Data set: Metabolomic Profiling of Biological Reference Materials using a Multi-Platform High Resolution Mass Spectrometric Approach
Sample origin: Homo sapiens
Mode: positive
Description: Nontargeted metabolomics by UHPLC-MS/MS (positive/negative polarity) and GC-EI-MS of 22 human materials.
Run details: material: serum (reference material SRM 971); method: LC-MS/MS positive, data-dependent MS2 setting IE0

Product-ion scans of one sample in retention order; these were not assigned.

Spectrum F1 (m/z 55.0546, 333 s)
weak [0-10%] at m/z 51.0233 / 51.7596.
medium [10-30%] at m/z 53.0026.
strong [30-70%] at m/z 53.0389.
very strong [70-100%] at m/z 55.0546.

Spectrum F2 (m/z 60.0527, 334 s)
weak [0-10%] at m/z 54.0058.
very strong [70-100%] at m/z 60.0528.

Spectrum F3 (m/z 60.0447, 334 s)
weak [0-10%] at m/z 54.0058 / 55.9107.
very strong [70-100%] at m/z 60.0447.

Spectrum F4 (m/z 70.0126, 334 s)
weak [0-10%] at m/z 58.5048 / 57.7575 / 51.5432.
medium [10-30%] at m/z 67.5099.
very strong [70-100%] at m/z 56.9651.

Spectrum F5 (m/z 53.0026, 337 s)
weak [0-10%] at m/z 51.0233 / 50.0155.
very strong [70-100%] at m/z 53.0026.

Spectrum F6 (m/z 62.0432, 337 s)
weak [0-10%] at m/z 59.5213.
very strong [70-100%] at m/z 62.0432.

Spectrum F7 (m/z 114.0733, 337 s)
weak [0-10%] at m/z 73.0468 / 72.0808 / 75.9948 / 77.9921.
medium [10-30%] at m/z 108.9583.
strong [30-70%] at m/z 90.9477 / 91.0574.
very strong [70-100%] at m/z 72.9372.

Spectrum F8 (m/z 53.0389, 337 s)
weak [0-10%] at m/z 51.0233 / 50.0155.
very strong [70-100%] at m/z 53.0389.

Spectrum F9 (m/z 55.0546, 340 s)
weak [0-10%] at m/z 51.0232.
medium [10-30%] at m/z 53.0025.
strong [30-70%] at m/z 53.0389.
very strong [70-100%] at m/z 55.0545.

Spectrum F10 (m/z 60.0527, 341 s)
weak [0-10%] at m/z 54.0058 / 55.0471.
very strong [70-100%] at m/z 60.0528.

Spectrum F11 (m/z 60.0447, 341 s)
weak [0-10%] at m/z 54.0058 / 55.9395.
very strong [70-100%] at m/z 60.0447.

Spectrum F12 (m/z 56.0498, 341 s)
weak [0-10%] at m/z 54.0423 / 54.0059 / 53.0025.
very strong [70-100%] at m/z 56.0498.

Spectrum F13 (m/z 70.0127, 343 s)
weak [0-10%] at m/z 68.0495 / 51.2117 / 58.5050.
medium [10-30%] at m/z 67.5101.
very strong [70-100%] at m/z 56.9651.

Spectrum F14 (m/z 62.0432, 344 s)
strong [30-70%] at m/z 62.0369 / 62.0322.
very strong [70-100%] at m/z 62.0433.

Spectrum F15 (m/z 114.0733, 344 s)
weak [0-10%] at m/z 73.0468 / 72.0808 / 86.0601 / 77.9919 / 75.9948.
medium [10-30%] at m/z 108.9583.
strong [30-70%] at m/z 90.9477 / 91.0573.
very strong [70-100%] at m/z 72.9372.

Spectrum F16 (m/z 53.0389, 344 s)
weak [0-10%] at m/z 51.0233 / 50.0155.
very strong [70-100%] at m/z 53.0389.

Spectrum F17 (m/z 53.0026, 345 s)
weak [0-10%] at m/z 51.0233 / 50.0154.
very strong [70-100%] at m/z 53.0026.

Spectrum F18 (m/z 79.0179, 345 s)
weak [0-10%] at m/z 55.0182 / 58.5049 / 61.0399 / 60.9867 / 79.0213 / 71.0131 / 68.9341.
medium [10-30%] at m/z 67.5101 / 76.5151 / 53.0389 / 53.0026.
very strong [70-100%] at m/z 56.9651.

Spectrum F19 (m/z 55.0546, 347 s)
weak [0-10%] at m/z 51.0234.
medium [10-30%] at m/z 53.0026.
strong [30-70%] at m/z 53.0390.
very strong [70-100%] at m/z 55.0546.

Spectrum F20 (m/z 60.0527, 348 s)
weak [0-10%] at m/z 54.0058.
very strong [70-100%] at m/z 60.0528.

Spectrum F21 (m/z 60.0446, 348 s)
weak [0-10%] at m/z 54.0059.
very strong [70-100%] at m/z 60.0447.

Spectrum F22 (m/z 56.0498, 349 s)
weak [0-10%] at m/z 54.0423 / 54.0059 / 53.0026 / 52.0267.
very strong [70-100%] at m/z 56.0498.

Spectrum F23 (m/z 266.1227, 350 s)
weak [0-10%] at m/z 266.1253 / 142.9815 / 185.0296 / 241.1155 / 201.0600 / 97.0059 / 90.0350.
medium [10-30%] at m/z 197.0291.
strong [30-70%] at m/z 243.1071 / 199.0446 / 156.9972.
very strong [70-100%] at m/z 241.0912.

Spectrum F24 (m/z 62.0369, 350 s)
weak [0-10%] at m/z 50.6340.
very strong [70-100%] at m/z 62.0369.

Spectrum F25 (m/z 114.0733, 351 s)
weak [0-10%] at m/z 73.0468 / 72.0808.
medium [10-30%] at m/z 108.9582.
strong [30-70%] at m/z 90.9476 / 91.0573.
very strong [70-100%] at m/z 72.9371.

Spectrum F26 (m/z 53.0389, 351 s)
weak [0-10%] at m/z 51.0233 / 50.0155.
very strong [70-100%] at m/z 53.0389.

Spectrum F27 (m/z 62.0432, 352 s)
weak [0-10%] at m/z 53.2420 / 53.2069 / 55.8843.
very strong [70-100%] at m/z 62.0432.

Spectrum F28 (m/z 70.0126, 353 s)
weak [0-10%] at m/z 68.0498 / 60.8549 / 65.1089 / 53.5113.
medium [10-30%] at m/z 67.5102.
very strong [70-100%] at m/z 56.9651.

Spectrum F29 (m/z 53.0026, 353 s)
weak [0-10%] at m/z 51.0233 / 50.0155.
very strong [70-100%] at m/z 53.0026.

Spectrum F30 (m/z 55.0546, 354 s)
weak [0-10%] at m/z 51.0232.
medium [10-30%] at m/z 53.0026.
strong [30-70%] at m/z 53.0389.
very strong [70-100%] at m/z 55.0546.

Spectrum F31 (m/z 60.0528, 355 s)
weak [0-10%] at m/z 54.0062 / 50.8957.
very strong [70-100%] at m/z 60.0528.

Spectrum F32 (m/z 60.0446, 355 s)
weak [0-10%] at m/z 54.0059.
very strong [70-100%] at m/z 60.0447.

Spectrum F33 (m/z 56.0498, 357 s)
weak [0-10%] at m/z 54.0059 / 53.0025.
medium [10-30%] at m/z 54.0423.
very strong [70-100%] at m/z 56.0498.

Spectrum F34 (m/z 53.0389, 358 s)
weak [0-10%] at m/z 51.0233 / 50.0155.
very strong [70-100%] at m/z 53.0389.

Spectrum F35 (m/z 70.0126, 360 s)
weak [0-10%] at m/z 68.0495 / 62.4501.
medium [10-30%] at m/z 67.5099.
very strong [70-100%] at m/z 56.9651.

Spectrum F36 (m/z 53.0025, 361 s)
weak [0-10%] at m/z 51.0233 / 50.0155.
very strong [70-100%] at m/z 53.0026.

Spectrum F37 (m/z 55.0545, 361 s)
weak [0-10%] at m/z 51.0234.
medium [10-30%] at m/z 53.0025.
strong [30-70%] at m/z 53.0389.
very strong [70-100%] at m/z 55.0545.

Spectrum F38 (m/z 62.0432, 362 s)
weak [0-10%] at m/z 59.5215 / 59.6551 / 58.1042.
very strong [70-100%] at m/z 62.0432.

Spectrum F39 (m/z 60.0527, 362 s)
weak [0-10%] at m/z 59.9615 / 59.9905.
strong [30-70%] at m/z 60.0810 / 60.0447.
very strong [70-100%] at m/z 60.0528.

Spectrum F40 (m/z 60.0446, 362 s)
weak [0-10%] at m/z 54.0059.
very strong [70-100%] at m/z 60.0447.

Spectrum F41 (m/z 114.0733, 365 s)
weak [0-10%] at m/z 72.0809.
medium [10-30%] at m/z 108.9583 / 73.0468.
strong [30-70%] at m/z 90.9477 / 91.0574.
very strong [70-100%] at m/z 72.9372.

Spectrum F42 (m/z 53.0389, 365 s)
weak [0-10%] at m/z 51.0233 / 50.0155.
very strong [70-100%] at m/z 53.0389.

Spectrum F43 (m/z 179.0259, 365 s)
medium [10-30%] at m/z 105.0704 / 133.0648 / 132.0805 / 107.0851 / 52.9895.
strong [30-70%] at m/z 161.0600 / 161.0957 / 119.0857.
very strong [70-100%] at m/z 179.0252.

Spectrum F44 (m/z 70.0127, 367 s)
weak [0-10%] at m/z 54.0978 / 63.6471 / 66.2387 / 51.1092.
strong [30-70%] at m/z 67.5100.
very strong [70-100%] at m/z 56.9651.

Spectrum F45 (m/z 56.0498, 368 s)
weak [0-10%] at m/z 54.0059 / 53.0025 / 52.0267.
medium [10-30%] at m/z 54.0423.
very strong [70-100%] at m/z 56.0498.

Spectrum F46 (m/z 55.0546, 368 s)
weak [0-10%] at m/z 51.0234.
medium [10-30%] at m/z 53.0025.
strong [30-70%] at m/z 53.0389.
very strong [70-100%] at m/z 55.0546.

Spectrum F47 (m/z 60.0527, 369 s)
weak [0-10%] at m/z 54.0060.
very strong [70-100%] at m/z 60.0528.

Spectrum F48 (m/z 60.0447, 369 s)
weak [0-10%] at m/z 54.0058.
very strong [70-100%] at m/z 60.0447.

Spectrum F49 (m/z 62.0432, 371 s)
weak [0-10%] at m/z 59.5215 / 52.8196 / 59.8109.
very strong [70-100%] at m/z 62.0433.

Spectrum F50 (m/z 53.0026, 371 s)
weak [0-10%] at m/z 51.0233 / 50.0155.
very strong [70-100%] at m/z 53.0026.

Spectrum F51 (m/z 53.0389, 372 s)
weak [0-10%] at m/z 51.0233 / 50.0155.
very strong [70-100%] at m/z 53.0389.

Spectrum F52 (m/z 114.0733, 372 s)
weak [0-10%] at m/z 73.0468 / 72.0808 / 68.0496.
medium [10-30%] at m/z 108.9583.
strong [30-70%] at m/z 90.9477 / 91.0573.
very strong [70-100%] at m/z 72.9371.

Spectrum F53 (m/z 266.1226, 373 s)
weak [0-10%] at m/z 142.9818 / 266.1249 / 185.0289 / 168.0789 / 195.7924 / 95.0473 / 66.9850.
medium [10-30%] at m/z 156.9970 / 197.0289.
strong [30-70%] at m/z 243.1065 / 199.0445.
very strong [70-100%] at m/z 241.0911.

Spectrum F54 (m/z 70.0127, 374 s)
weak [0-10%] at m/z 68.0497 / 67.5160 / 62.9706.
medium [10-30%] at m/z 67.5100.
very strong [70-100%] at m/z 56.9651.

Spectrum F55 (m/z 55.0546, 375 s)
weak [0-10%] at m/z 51.0232.
medium [10-30%] at m/z 53.0026.
strong [30-70%] at m/z 53.0389.
very strong [70-100%] at m/z 55.0546.

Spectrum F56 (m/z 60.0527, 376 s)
weak [0-10%] at m/z 54.0059.
very strong [70-100%] at m/z 60.0528.

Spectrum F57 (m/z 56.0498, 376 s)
weak [0-10%] at m/z 54.0423 / 54.0059 / 53.0027.
very strong [70-100%] at m/z 56.0498.

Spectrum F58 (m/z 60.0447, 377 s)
weak [0-10%] at m/z 54.0057.
very strong [70-100%] at m/z 60.0447.

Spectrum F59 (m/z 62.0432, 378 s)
weak [0-10%] at m/z 52.7353.
very strong [70-100%] at m/z 62.0433.

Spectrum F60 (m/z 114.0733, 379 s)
weak [0-10%] at m/z 73.0468 / 72.0808.
medium [10-30%] at m/z 108.9582.
strong [30-70%] at m/z 90.9477 / 91.0573.
very strong [70-100%] at m/z 72.9371.

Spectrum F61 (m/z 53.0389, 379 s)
weak [0-10%] at m/z 51.0233 / 50.0155.
very strong [70-100%] at m/z 53.0389.

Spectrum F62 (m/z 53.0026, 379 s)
weak [0-10%] at m/z 51.0233 / 50.0154.
very strong [70-100%] at m/z 53.0026.

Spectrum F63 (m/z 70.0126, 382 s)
weak [0-10%] at m/z 58.5049 / 65.1300 / 54.0199 / 54.2178 / 64.8011.
strong [30-70%] at m/z 67.5099.
very strong [70-100%] at m/z 56.9651.

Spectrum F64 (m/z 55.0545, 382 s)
weak [0-10%] at m/z 51.0232.
medium [10-30%] at m/z 53.0026.
strong [30-70%] at m/z 53.0390.
very strong [70-100%] at m/z 55.0546.

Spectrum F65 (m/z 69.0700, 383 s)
strong [30-70%] at m/z 69.0700.
very strong [70-100%] at m/z 53.0025.

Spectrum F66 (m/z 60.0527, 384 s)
weak [0-10%] at m/z 54.0059.
very strong [70-100%] at m/z 60.0528.

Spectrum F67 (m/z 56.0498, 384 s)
weak [0-10%] at m/z 54.0423 / 54.0059 / 53.0026.
very strong [70-100%] at m/z 56.0498.

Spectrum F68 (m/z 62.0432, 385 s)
weak [0-10%] at m/z 59.5213 / 52.5639 / 56.2667.
very strong [70-100%] at m/z 62.0432.

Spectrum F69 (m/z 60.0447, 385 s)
weak [0-10%] at m/z 54.0059.
very strong [70-100%] at m/z 60.0447.

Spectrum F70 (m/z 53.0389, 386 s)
weak [0-10%] at m/z 51.0233 / 50.0155.
very strong [70-100%] at m/z 53.0389.

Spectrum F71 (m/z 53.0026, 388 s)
weak [0-10%] at m/z 51.0233 / 50.0155.
very strong [70-100%] at m/z 53.0026.

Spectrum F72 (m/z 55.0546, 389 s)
weak [0-10%] at m/z 51.0233.
medium [10-30%] at m/z 53.0026.
strong [30-70%] at m/z 53.0389.
very strong [70-100%] at m/z 55.0546.

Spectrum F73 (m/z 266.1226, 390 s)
weak [0-10%] at m/z 142.9817 / 185.0292 / 266.1204 / 57.9111.
medium [10-30%] at m/z 197.0290 / 159.0131.
strong [30-70%] at m/z 243.1071 / 199.0442 / 156.9973.
very strong [70-100%] at m/z 241.0914.

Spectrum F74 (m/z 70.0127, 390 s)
weak [0-10%] at m/z 68.0494 / 65.0437 / 58.5050 / 55.9589 / 56.9317.
medium [10-30%] at m/z 67.5101.
very strong [70-100%] at m/z 56.9651.

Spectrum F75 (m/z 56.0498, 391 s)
weak [0-10%] at m/z 54.0423 / 54.0059 / 53.0025 / 53.9977 / 52.0266.
very strong [70-100%] at m/z 56.0498.

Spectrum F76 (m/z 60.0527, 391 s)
weak [0-10%] at m/z 59.9307.
strong [30-70%] at m/z 60.0810 / 60.0447.
very strong [70-100%] at m/z 60.0527.

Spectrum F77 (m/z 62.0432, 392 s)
weak [0-10%] at m/z 62.4127.
strong [30-70%] at m/z 62.0369 / 62.0320.
very strong [70-100%] at m/z 62.0432.

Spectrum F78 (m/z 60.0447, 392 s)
weak [0-10%] at m/z 54.0058.
very strong [70-100%] at m/z 60.0447.

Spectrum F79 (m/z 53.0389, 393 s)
weak [0-10%] at m/z 51.0233 / 50.0155.
very strong [70-100%] at m/z 53.0390.

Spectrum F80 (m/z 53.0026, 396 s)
weak [0-10%] at m/z 51.0233 / 50.0155.
very strong [70-100%] at m/z 53.0026.

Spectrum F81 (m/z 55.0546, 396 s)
weak [0-10%] at m/z 51.0233.
medium [10-30%] at m/z 53.0026.
strong [30-70%] at m/z 53.0390.
very strong [70-100%] at m/z 55.0546.

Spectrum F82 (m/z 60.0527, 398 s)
weak [0-10%] at m/z 54.0061.
very strong [70-100%] at m/z 60.0528.

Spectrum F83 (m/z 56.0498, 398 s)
weak [0-10%] at m/z 54.0423 / 54.0060 / 53.0026 / 53.9979.
very strong [70-100%] at m/z 56.0498.

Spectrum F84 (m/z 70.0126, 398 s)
weak [0-10%] at m/z 58.5048.
medium [10-30%] at m/z 67.5101.
very strong [70-100%] at m/z 56.9651.

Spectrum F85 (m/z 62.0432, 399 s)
strong [30-70%] at m/z 62.0369 / 62.0320.
very strong [70-100%] at m/z 62.0432.

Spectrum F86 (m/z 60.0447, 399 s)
weak [0-10%] at m/z 54.0059.
very strong [70-100%] at m/z 60.0447.

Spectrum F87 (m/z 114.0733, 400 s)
weak [0-10%] at m/z 73.0468 / 72.0809 / 68.0496.
medium [10-30%] at m/z 108.9583.
strong [30-70%] at m/z 90.9477 / 91.0573.
very strong [70-100%] at m/z 72.9372.

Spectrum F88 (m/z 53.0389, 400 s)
weak [0-10%] at m/z 51.0233 / 50.0155.
very strong [70-100%] at m/z 53.0389.

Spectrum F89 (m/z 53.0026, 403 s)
weak [0-10%] at m/z 51.0233 / 50.0155.
very strong [70-100%] at m/z 53.0026.

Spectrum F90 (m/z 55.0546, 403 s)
medium [10-30%] at m/z 53.0026.
strong [30-70%] at m/z 53.0390.
very strong [70-100%] at m/z 55.0546.

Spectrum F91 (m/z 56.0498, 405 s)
weak [0-10%] at m/z 54.0423 / 54.0059 / 53.0025 / 53.9977.
very strong [70-100%] at m/z 56.0498.
